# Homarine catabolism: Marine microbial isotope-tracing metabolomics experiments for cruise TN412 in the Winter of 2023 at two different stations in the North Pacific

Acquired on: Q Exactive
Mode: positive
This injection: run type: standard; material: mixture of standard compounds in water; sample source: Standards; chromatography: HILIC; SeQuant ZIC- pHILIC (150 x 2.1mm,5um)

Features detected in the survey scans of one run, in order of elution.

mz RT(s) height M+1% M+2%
231.983 613 3.0e4 - -
105.069 613 2.7e4 - -
257.267 613 2.7e4 - -
223.097 614 4.0e4 - -
199.181 614 3.2e4 - -
111.117 614 2.4e4 - -
164.136 614 2.3e4 - -
97.040 615 4.3e4 - -
111.067 615 3.8e4 - -
159.031 615 3.3e4 - -
109.102 615 2.9e4 - -
184.030 616 9.3e4 - -
217.107 616 5.4e4 - -
143.004 616 4.6e4 - -
200.994 616 3.9e4 - -
141.006 617 9.9e4 - -
198.997 617 6.4e4 - -
216.095 617 5.8e4 - -
93.041 617 4.6e4 - -
256.166 617 3.2e4 - -
314.998 619 5.4e4 - -
60.058 619 5.1e4 - -
290.269 619 4.5e4 - -
201.039 620 4.6e4 - -
213.094 620 5.2e4 - -
60.082 620 5.1e4 - -
217.089 620 4.9e4 - -
200.043 620 4.9e4 - -
198.185 620 4.6e4 - -
159.016 620 4.6e4 - -
95.019 620 3.9e4 - -
77.039 621 4.0e4 - -
355.935 621 3.3e4 - -
123.920 621 2.8e4 - -
306.118 622 1.4e5 - -
274.057 622 7.8e4 - -
354.099 622 5.7e4 - -
382.130 622 5.4e4 - -
227.151 622 4.4e4 - -
84.012 623 1.4e5 - -
